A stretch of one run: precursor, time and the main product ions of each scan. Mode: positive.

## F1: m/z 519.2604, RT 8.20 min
(223.1306, 7) (225.0350, 12) (238.9488, 6) (243.3010, 9) (260.9390, 9) (312.8832, 6) (323.0059, 7) (348.2940, 4) (363.1738, 6) (364.1752, 9)
(367.3299, 6) (371.6685, 4) (373.1706, 7) (399.2784, 6) (400.2005, 6) (419.2228, 5) (428.2906, 6) (464.3745, 4) (517.3969, 4) (519.2571, 100)

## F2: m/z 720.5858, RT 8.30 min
(81.0735, 12) (97.0970, 12) (109.0983, 11) (138.1366, 11) (161.1147, 13) (184.0735, 100) (185.0765, 15) (186.0875, 16) (244.0673, 10) (257.2496, 10)
(265.2562, 10) (266.2672, 11) (280.2845, 14) (334.1720, 9) (357.2466, 11) (472.0735, 11) (505.3209, 11) (519.3089, 9) (560.5394, 10) (575.5090, 13)
(576.5068, 35) (577.5172, 55) (578.5192, 22) (579.5364, 17) (582.4789, 13) (604.5268, 10) (611.4821, 11) (692.3766, 9)

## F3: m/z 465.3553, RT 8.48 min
(102.0899, 8) (121.8580, 8) (149.0227, 8) (150.9945, 6) (165.0648, 10) (166.1597, 12) (171.1392, 8) (184.9477, 11) (189.1070, 8) (199.0535, 8)
(205.0435, 11) (234.0271, 12) (245.0404, 7) (257.2178, 6) (293.2708, 9) (300.0567, 9) (311.2941, 8) (316.1652, 8) (343.8711, 9) (349.2085, 9)
(349.7459, 10) (353.2391, 7) (354.2249, 6) (363.2229, 6) (392.2866, 14) (403.2922, 6) (439.2156, 10) (465.3550, 100)

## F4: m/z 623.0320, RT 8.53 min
(95.0843, 23) (139.1081, 24) (164.9016, 24) (184.0718, 35) (186.9620, 26) (227.9580, 24) (271.1063, 23) (287.0241, 35) (289.9784, 27) (295.2219, 26)
(321.1262, 27) (327.9624, 31) (329.9850, 25) (352.9531, 44) (391.9790, 46) (395.9633, 25) (413.9836, 35) (433.3204, 23) (455.9984, 31) (456.9852, 25)
(460.1949, 38) (475.9987, 66) (477.9883, 49) (479.9849, 26) (540.0082, 100) (558.0281, 29) (621.4257, 45) (623.0375, 91)

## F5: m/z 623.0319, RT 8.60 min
(82.9548, 40) (125.9893, 27) (184.9668, 32) (227.0345, 27) (252.2750, 32) (288.9468, 32) (288.9874, 36) (289.9377, 33) (289.9851, 30) (290.9291, 33)
(308.9366, 28) (325.2428, 34) (331.9558, 30) (333.9507, 29) (351.9691, 38) (365.1617, 29) (409.2182, 29) (413.9868, 29) (415.9702, 60) (450.1227, 32)
(455.9804, 52) (457.9927, 39) (477.9905, 50) (540.0065, 100) (541.0062, 69) (542.0070, 31) (558.0190, 65) (559.0170, 33)

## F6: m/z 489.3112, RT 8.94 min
(117.9617, 12) (120.0805, 9) (133.1076, 12) (189.0195, 11) (221.1100, 14) (236.0965, 16) (251.0544, 6) (256.8769, 14) (286.8588, 11) (311.2888, 8)
(343.1269, 10) (363.1716, 17) (369.2716, 9) (405.3147, 10) (406.2597, 12) (424.3217, 13) (429.2701, 8) (443.4125, 12) (445.2939, 9) (449.3299, 7)
(470.2959, 7) (472.3329, 7) (489.3137, 100)

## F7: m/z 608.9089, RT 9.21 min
(87.0429, 100) (87.0671, 18) (117.0866, 24) (159.1350, 19) (175.1313, 23) (176.0681, 19) (177.1274, 18) (200.1232, 23) (203.1261, 18) (204.1306, 19)
(205.1828, 19) (209.1051, 17) (229.2077, 21) (242.2785, 20) (251.1517, 16) (282.1410, 16) (299.1583, 18) (324.1711, 18) (328.2316, 19) (355.3777, 16)
(381.2961, 28) (385.2352, 17) (417.2505, 17) (433.2904, 16) (487.3192, 24) (567.5021, 16) (577.5283, 16) (592.0016, 16)

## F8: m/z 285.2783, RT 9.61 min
(118.0665, 7) (130.0804, 6) (133.9700, 7) (134.0575, 8) (144.0438, 7) (146.0587, 19) (147.0687, 6) (148.0701, 10) (150.9699, 9) (154.0605, 6)
(155.0639, 7) (156.1028, 6) (171.1468, 9) (173.0583, 7) (174.0530, 11) (174.0875, 7) (175.0618, 76) (176.0760, 9) (186.0553, 100) (187.0582, 6)
(188.0699, 24) (189.0794, 12) (192.8703, 7) (199.0633, 8) (200.0690, 8) (201.0833, 6) (202.0831, 7) (226.8932, 6)

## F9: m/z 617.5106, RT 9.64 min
(111.1185, 21) (155.1136, 18) (187.1385, 23) (188.1024, 18) (215.1591, 19) (279.2273, 22) (305.1502, 31) (331.2497, 22) (332.9487, 20) (337.2461, 20)
(361.2745, 19) (368.3249, 22) (388.1126, 25) (455.9927, 40) (477.9791, 42) (486.9777, 22) (497.9306, 18) (499.3022, 20) (509.2476, 22) (520.5057, 19)
(532.1254, 24) (539.9983, 57) (558.0093, 28) (575.3862, 22) (613.1252, 22) (615.4498, 39) (615.5825, 58) (617.5154, 100)

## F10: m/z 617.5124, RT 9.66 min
(87.0461, 30) (167.0757, 22) (181.1236, 24) (206.1951, 18) (230.9901, 18) (235.0988, 22) (247.0578, 23) (264.2665, 21) (292.9204, 20) (303.2607, 28)
(308.1124, 18) (333.9559, 24) (349.9653, 20) (362.2840, 19) (395.3162, 22) (409.0451, 22) (455.9867, 19) (462.3675, 19) (477.9932, 27) (530.4255, 19)
(539.9997, 51) (549.1197, 21) (558.0089, 19) (563.2396, 20) (593.6917, 22) (615.4515, 61) (615.5765, 100) (617.5050, 69)

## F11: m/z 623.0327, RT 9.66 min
(103.0764, 13) (103.9927, 13) (115.0715, 13) (125.9939, 13) (185.8870, 14) (252.2664, 14) (264.2695, 17) (271.1551, 17) (288.2040, 14) (311.9450, 13)
(313.2700, 13) (329.9611, 15) (351.9561, 13) (371.9580, 14) (393.9692, 22) (400.2203, 13) (455.9861, 16) (475.9954, 29) (478.0006, 40) (479.0031, 23)
(540.0074, 87) (541.0120, 14) (558.0180, 29) (576.3975, 13) (620.3503, 16) (621.3794, 19) (621.4718, 13) (623.0389, 100)

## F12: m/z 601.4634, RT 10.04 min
(87.0468, 9) (109.0557, 11) (123.1163, 13) (177.1275, 11) (179.0029, 10) (184.0890, 11) (207.1152, 13) (215.1357, 11) (233.2007, 11) (242.2912, 11)
(247.2390, 14) (260.1592, 8) (263.1237, 15) (263.2334, 7) (319.2263, 14) (326.2291, 14) (340.2827, 12) (389.2451, 8) (419.2511, 9) (431.1171, 9)
(533.5437, 7) (598.4330, 14) (598.5643, 15) (598.6032, 9) (599.3719, 9) (599.4572, 9) (599.6688, 11) (601.4676, 100)

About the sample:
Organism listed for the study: Homo sapiens
MS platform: maXis
Preparation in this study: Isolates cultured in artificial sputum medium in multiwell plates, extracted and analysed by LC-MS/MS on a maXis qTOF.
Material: culture
Medium: artificial sputum medium
Dataset: CF Strains ASM Media
